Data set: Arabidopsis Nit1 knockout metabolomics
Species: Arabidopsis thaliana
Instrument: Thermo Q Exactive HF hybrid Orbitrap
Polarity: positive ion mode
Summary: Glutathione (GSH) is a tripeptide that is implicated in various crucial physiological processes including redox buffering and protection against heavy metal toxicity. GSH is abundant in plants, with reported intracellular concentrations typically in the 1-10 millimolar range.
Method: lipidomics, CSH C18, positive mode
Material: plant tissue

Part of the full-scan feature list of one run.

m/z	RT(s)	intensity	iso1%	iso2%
425.3783	194	4.6e5	23	-
812.5445	194	4.6e6	41	15
830.5551	194	3.8e6	48	12
806.4567	194	3.6e6	-	-
848.5808	194	3.0e6	65	21
820.5491	194	2.3e6	58	-
567.4202	194	2.2e6	-	-
181.1224	194	2.1e6	13	-
973.5507	194	2.0e6	58	-
975.5649	194	1.9e6	57	-
818.5286	194	1.6e6	52	-
441.7966	194	1.2e6	55	-
441.3731	194	1.1e6	-	-
827.4926	194	1.1e6	-	-
565.4046	194	1.0e6	-	-
834.5265	194	9.5e5	-	-
922.5785	194	9.3e5	-	-
410.7783	194	8.3e5	40	-
433.7990	194	7.9e5	67	-
843.5232	194	7.4e5	32	-
190.6250	194	7.2e5	-	-
301.3104	194	5.0e5	-	-
968.5955	194	4.9e5	73	-
816.5206	194	4.6e5	-	-
778.5103	195	3.1e6	47	-
1071.5694	195	1.4e6	139	-
527.3374	195	1.3e6	32	-
190.6195	195	1.1e6	-	-
190.8704	195	5.2e5	-	-
786.5283	195	9.4e5	44	-
1077.5784	195	4.6e5	108	-
814.4823	195	3.4e6	45	40
810.5282	195	2.1e6	46	-
829.5082	195	1.7e6	43	22
140.0683	195	9.4e5	-	-
298.3109	195	8.5e5	-	-
792.5186	195	5.9e5	-	-
286.3108	195	5.2e5	-	-
557.4432	196	2.8e6	73	-
489.3129	196	2.5e6	-	-
365.3238	196	2.3e6	-	-
736.5974	196	1.7e6	56	-
599.4091	196	1.5e6	-	-
285.2789	196	1.3e6	-	-
822.5266	196	1.1e6	-	-
791.5520	196	1.0e6	18	-
604.4351	196	9.0e5	-	-
723.6328	196	8.4e5	-	-
571.4721	196	7.7e5	-	-
506.3394	196	7.5e5	-	-
770.4972	196	7.3e5	18	-
801.5769	196	6.9e5	-	-
754.5010	196	6.6e5	-	-
840.5378	196	6.0e5	-	-
130.1594	196	4.8e6	-	-
970.6095	196	6.0e5	64	-
249.2580	196	6.0e5	-	-
780.5255	197	3.6e6	41	17
141.0005	197	3.6e6	-	-
773.5200	197	3.0e6	51	21
682.4661	197	1.2e6	-	-
236.0738	197	1.1e6	-	-
757.4653	197	9.2e5	-	-
755.5088	197	7.3e5	-	-
214.0742	197	4.9e5	-	-
589.4104	197	2.0e6	-	-
776.5075	197	1.9e6	40	-
284.2951	197	7.5e5	-	-
772.5109	197	6.0e5	-	-
736.4922	197	5.0e6	46	11
788.5076	197	4.6e6	53	14
806.5371	197	3.0e6	58	-
790.5592	197	1.2e6	-	-
758.4720	197	1.2e6	-	-
335.2584	197	9.7e5	-	-
759.4791	197	9.4e5	30	-
744.5182	197	5.6e5	-	-
304.2640	197	4.9e5	-	-
798.5660	198	1.8e6	46	-
787.4970	198	1.3e6	-	-
627.4628	198	7.3e5	56	-
770.5341	198	6.6e5	51	-
262.2532	198	2.4e6	22	-
567.4204	198	1.5e6	52	5
856.5707	198	1.0e6	60	-
256.2275	198	8.2e5	-	-
358.3085	198	8.1e5	-	-
449.2857	198	7.0e5	36	-
609.4520	198	6.0e5	41	-
819.4426	199	2.0e6	51	40
814.4835	199	8.9e5	39	45
629.4024	200	7.4e5	-	-
441.7968	200	4.6e5	-	-
628.1955	200	3.8e6	54	35
407.3136	200	2.1e6	26	-
730.4666	200	1.4e6	46	-
882.5867	200	9.7e5	57	19
783.4664	200	7.2e5	56	-
815.5283	200	7.0e5	43	-
843.5241	201	2.3e6	55	16
